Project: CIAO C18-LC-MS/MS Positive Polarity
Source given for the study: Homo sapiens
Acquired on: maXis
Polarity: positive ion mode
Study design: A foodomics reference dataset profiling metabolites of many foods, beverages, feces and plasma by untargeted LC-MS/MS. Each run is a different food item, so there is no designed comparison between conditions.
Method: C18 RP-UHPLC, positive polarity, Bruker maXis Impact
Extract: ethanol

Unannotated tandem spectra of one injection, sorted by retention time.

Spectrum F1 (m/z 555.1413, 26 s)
[311.0781,999]; [267.0528,195]
[312.0804,140]; [155.0542,101]
[127.0593,82]; [147.9938,57]
[313.0742,45]; [97.0247,35]

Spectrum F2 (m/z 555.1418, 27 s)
[311.0775,999]; [267.0522,139]
[127.0599,111]; [155.0550,107]
[312.0808,85]; [313.0759,75]
[147.9937,75]; [154.0464,41]
[97.0244,32]

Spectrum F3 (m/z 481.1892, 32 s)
[481.1889,999]; [138.0551,159]
[120.0789,105]; [463.1806,102]
[253.1445,77]; [166.0845,66]
[237.1097,63]; [421.1593,63]
[293.1284,50]; [209.0797,44]
[269.1429,44]; [267.1177,43]
[323.1402,42]; [253.1023,41]
[251.1305,40]; [361.1488,40]
[307.1433,39]; [127.0489,38]
[227.1031,37]; [265.1013,37]
[136.0767,34]; [269.0858,33]

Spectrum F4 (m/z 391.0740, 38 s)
[251.0175,999]; [126.0110,315]
[326.0247,309]; [252.0214,124]
[250.0091,109]; [125.0024,90]
[208.0398,66]; [253.0214,61]
[149.0249,60]; [156.0216,60]
[218.0426,60]; [152.0155,60]
[327.0376,55]; [267.0353,54]
[140.9988,52]; [328.0260,44]
[170.0278,43]; [173.0289,38]
[99.0024,36]; [176.0356,31]
[225.0002,30]

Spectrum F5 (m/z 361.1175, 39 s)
[126.0108,999]; [245.0701,349]
[227.0590,266]; [198.0327,118]
[144.0235,91]; [88.0382,48]
[102.0545,48]; [127.0132,48]
[128.0045,48]; [195.0362,38]
[152.0257,32]; [109.0617,31]
[85.9690,30]

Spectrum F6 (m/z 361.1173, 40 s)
[126.0114,999]; [245.0703,373]
[227.0566,245]; [198.0323,116]
[195.0330,88]; [144.0194,77]
[152.0273,60]; [127.0137,54]
[222.0311,51]; [117.0533,47]
[136.0749,37]; [170.0348,35]
[128.0051,33]; [209.0939,33]

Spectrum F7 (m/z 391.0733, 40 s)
[251.0182,999]; [326.0272,407]
[126.0111,323]; [252.0220,225]
[125.0049,179]; [250.0122,167]
[327.0350,141]; [155.0161,88]
[156.0215,84]; [170.0282,81]
[137.0067,78]; [149.0234,72]
[253.0248,68]; [140.9987,61]
[142.9760,61]; [173.0251,55]
[123.0758,54]; [208.0412,54]
[258.0678,51]; [211.0085,50]
[218.0350,46]; [130.0890,45]

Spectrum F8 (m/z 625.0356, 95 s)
[622.0287,999]; [623.0316,185]
[540.0060,114]; [477.9889,47]
[558.0181,35]

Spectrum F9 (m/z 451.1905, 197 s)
[328.1206,999]; [326.1090,323]
[267.1216,219]; [310.1093,197]
[451.1901,188]; [282.1172,168]
[265.1056,142]; [209.0794,127]
[181.0842,106]; [237.1146,101]
[329.1204,100]; [264.1024,96]
[180.1014,92]; [138.0904,89]
[124.0761,87]; [284.1315,82]
[280.0992,80]; [283.1095,75]
[134.0975,70]; [330.1146,65]
[449.1411,64]; [327.1030,63]

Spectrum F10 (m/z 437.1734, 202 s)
[314.1058,999]; [124.0743,180]
[206.1147,156]; [315.1071,136]
[296.0950,107]; [138.0917,82]
[251.1256,71]; [434.3079,71]
[280.1158,71]; [316.1016,69]
[268.1011,58]; [195.0986,50]
[252.0660,49]; [267.1177,45]
[312.0915,44]; [435.1813,43]
[241.0753,42]; [238.0907,40]
[318.2241,38]; [96.0809,34]
[279.0659,33]; [253.1394,31]

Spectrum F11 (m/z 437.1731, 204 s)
[314.1050,999]; [315.1081,168]
[124.0750,159]; [206.1160,116]
[241.0774,90]; [268.1020,88]
[267.1185,88]; [296.0961,78]
[251.1284,63]; [312.0903,60]
[316.1112,58]; [252.0668,48]
[237.1072,46]; [122.0601,45]
[254.0823,45]; [181.0945,43]
[251.0842,40]; [116.0688,39]
[250.0891,37]; [299.0826,35]
[300.0869,35]; [435.2807,35]

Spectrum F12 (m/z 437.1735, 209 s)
[314.1049,999]; [124.0753,219]
[161.0571,204]; [315.1078,138]
[203.0689,134]; [285.1130,121]
[437.1698,117]; [179.0703,101]
[147.0439,91]; [241.0814,91]
[149.0605,86]; [206.1162,82]
[268.0995,78]; [221.0793,75]
[211.0950,63]; [251.1198,59]
[181.0896,59]; [136.0862,59]
[316.1075,58]; [325.1068,56]
[327.1224,56]; [235.1554,53]

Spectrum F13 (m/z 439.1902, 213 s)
[314.1050,999]; [315.1093,145]
[206.1173,143]; [241.0761,99]
[296.0949,75]; [316.1041,69]
[268.0985,56]; [437.2336,40]
[242.0802,33]; [126.0901,31]
[180.1013,31]

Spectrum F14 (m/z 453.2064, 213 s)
[328.1206,999]; [329.1237,237]
[180.1006,136]; [312.0880,90]
[330.0992,78]; [126.0906,61]
[310.1055,61]; [267.1195,60]
[282.1175,46]; [211.0920,42]
[269.1391,40]; [265.1020,40]
[451.2156,38]; [453.2068,38]
[178.0844,35]; [450.2023,34]
[264.1163,30]; [281.1372,30]

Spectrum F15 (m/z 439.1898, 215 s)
[314.1046,999]; [206.1166,189]
[315.1084,115]; [296.0943,106]
[241.0760,68]; [268.1001,65]
[316.1034,50]; [312.0888,33]
[207.1200,30]

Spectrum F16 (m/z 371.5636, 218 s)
[126.0109,999]; [138.0115,378]
[125.0034,369]; [167.0251,202]
[156.0225,151]; [191.0274,135]
[209.0780,101]; [196.0437,84]
[98.9983,72]; [127.0131,67]
[70.0280,65]; [205.0432,65]
[140.9982,64]; [276.0275,62]
[164.0277,61]; [111.0010,59]
[169.0418,59]; [126.0364,55]
[237.0152,55]; [139.0188,53]
[201.0473,53]; [234.0183,49]

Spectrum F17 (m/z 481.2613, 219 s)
[481.2611,999]; [267.1192,123]
[251.1268,76]; [251.0896,57]
[295.1562,56]; [209.0769,47]
[295.1139,47]; [237.1089,44]
[328.1262,43]; [249.0958,41]
[120.0797,40]; [139.0078,39]
[223.0927,39]; [170.9375,38]
[465.1764,36]; [275.1367,35]
[179.0714,34]; [257.0905,33]
[323.1387,32]; [253.1004,32]
[125.0030,31]; [191.0429,31]

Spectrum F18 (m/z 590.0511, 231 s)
[590.0510,999]; [433.0193,743]
[387.0132,646]; [372.9959,391]
[167.0267,336]; [341.0089,256]
[126.0118,211]; [339.0089,185]
[201.0441,159]; [182.0262,142]
[434.0213,132]; [295.0198,131]
[345.1495,131]; [329.0245,128]
[388.0179,128]; [558.0256,117]
[215.0193,107]; [183.0279,107]
[389.0146,107]; [435.0203,101]
[329.1524,96]; [515.0201,91]

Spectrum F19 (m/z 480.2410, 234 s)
[359.2214,999]; [341.2117,336]
[360.2247,235]; [323.1997,128]
[205.1214,112]; [342.2136,72]
[460.3075,67]; [305.1915,65]
[173.0957,60]; [161.0950,57]
[187.1108,56]; [145.1019,50]
[243.1734,44]; [265.1574,42]
[283.1692,38]; [159.0799,35]
[223.1346,31]

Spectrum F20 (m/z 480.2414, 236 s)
[359.2210,999]; [341.2097,375]
[360.2259,258]; [205.1220,225]
[342.2125,135]; [305.1888,86]
[173.0946,77]; [323.2021,66]
[161.0950,62]; [267.1188,53]
[145.1010,52]; [187.1119,51]
[179.1068,50]; [223.1355,48]
[169.1004,42]; [283.1656,42]
[263.1714,39]; [147.0816,36]
[223.0931,35]; [259.1633,30]

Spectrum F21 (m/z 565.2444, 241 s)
[257.0686,999]; [245.0692,992]
[382.1537,867]; [138.0900,652]
[126.0107,500]; [239.0604,373]
[198.0303,349]; [138.0118,263]
[227.0564,224]; [258.0710,167]
[210.0313,140]; [548.2344,139]
[364.1444,135]; [267.1177,132]
[323.1523,127]; [246.0738,125]
[307.1497,120]; [383.1561,118]
[262.0832,100]; [306.1391,96]
[279.1180,95]; [164.0706,92]

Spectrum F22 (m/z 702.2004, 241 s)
[180.1008,999]; [301.1542,979]
[195.0327,507]; [250.0896,412]
[302.1592,161]; [242.0699,142]
[402.0523,131]; [294.0774,128]
[358.0629,122]; [259.0311,121]
[280.0856,108]; [251.0900,97]
[224.0599,74]; [233.1284,67]
[209.0786,66]; [181.1025,64]
[314.0742,62]; [216.1008,53]
[324.0534,50]; [303.1635,49]
[329.1534,49]; [126.0106,46]

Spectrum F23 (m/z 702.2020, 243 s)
[180.1006,999]; [301.1541,863]
[195.0327,552]; [250.0883,234]
[302.1571,144]; [181.1036,136]
[358.0619,105]; [242.0706,102]
[329.1546,99]; [280.0885,95]
[126.0116,78]; [255.1213,78]
[517.1374,77]; [216.0996,76]
[123.0396,75]; [303.0799,68]
[341.1583,66]; [259.0293,62]
[251.0883,59]; [294.0774,57]
[457.1615,56]; [224.0618,53]

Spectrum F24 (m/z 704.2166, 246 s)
[180.1016,999]; [303.1709,422]
[195.0322,383]; [250.0870,249]
[301.1539,161]; [280.0830,132]
[402.0568,109]; [304.1710,101]
[358.0625,86]; [701.3975,81]
[181.1040,78]; [201.0426,74]
[517.1355,74]; [242.0690,65]
[314.0760,60]; [294.0779,59]
[255.1190,56]; [209.0767,54]
[259.0336,51]; [385.1795,51]
[403.1882,50]; [251.0923,48]

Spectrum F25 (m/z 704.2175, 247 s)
[180.1011,999]; [303.1699,520]
[195.0317,256]; [250.0898,128]
[304.1747,127]; [301.1523,118]
[358.0625,113]; [181.1057,93]
[294.0835,73]; [280.0867,72]
[242.0695,70]; [314.0695,56]
[402.0519,56]; [267.0375,51]
[126.0095,50]; [224.0590,48]
[259.0292,47]; [403.1977,47]
[403.0594,45]; [326.0729,45]
[124.0734,42]; [329.1588,39]

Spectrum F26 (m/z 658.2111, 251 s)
[180.1010,999]; [301.1545,783]
[195.0330,431]; [358.0640,275]
[250.0890,238]; [314.0729,220]
[280.0867,168]; [302.1582,168]
[259.0326,140]; [181.1043,90]
[242.0714,75]; [491.1490,62]
[122.0587,61]; [359.0659,60]
[326.0732,53]; [233.1278,47]
[251.0926,45]; [224.0572,45]
[126.0121,43]; [216.1014,42]
[267.0388,40]; [294.0793,39]

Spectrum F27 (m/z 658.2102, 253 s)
[180.1006,999]; [301.1531,739]
[195.0334,396]; [358.0620,327]
[314.0734,256]; [280.0858,247]
[250.0893,197]; [259.0306,138]
[181.1026,121]; [303.1681,120]
[302.1552,119]; [242.0711,85]
[224.0584,75]; [341.1539,74]
[517.1302,64]; [216.1024,62]
[491.1531,62]; [267.0335,57]
[359.0672,55]; [169.0426,54]
[126.0100,52]; [267.1229,51]

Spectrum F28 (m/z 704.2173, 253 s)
[180.1011,999]; [195.0319,314]
[280.0856,142]; [303.1696,139]
[358.0638,139]; [259.0319,117]
[314.0737,109]; [402.0538,102]
[242.0698,88]; [343.2032,83]
[250.0880,72]; [301.1526,65]
[305.1865,65]; [181.1059,58]
[218.1157,57]; [196.0349,46]
[224.0591,42]; [252.1044,35]
[326.0732,35]

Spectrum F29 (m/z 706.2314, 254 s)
[180.1008,999]; [195.0331,306]
[280.0850,128]; [181.1040,112]
[259.0313,106]; [303.1693,105]
[402.0541,82]; [314.0735,82]
[343.2010,76]; [242.0693,68]
[252.1042,63]; [358.0677,51]
[218.1160,46]; [305.1842,40]
[196.0361,37]; [326.0749,36]
[224.0602,33]; [169.0416,33]
[304.1731,31]; [250.0903,30]

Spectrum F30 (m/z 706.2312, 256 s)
[180.1012,999]; [195.0323,382]
[358.0627,148]; [181.1037,131]
[343.1998,130]; [280.0876,122]
[314.0727,116]; [303.1702,105]
[259.0304,102]; [402.0542,101]
[242.0711,84]; [305.1846,78]
[224.0598,59]; [218.1169,55]
[250.0902,49]; [326.0724,48]
[377.1904,47]; [252.1056,45]
[126.0108,43]; [564.3749,35]
[196.0338,33]; [329.1571,33]
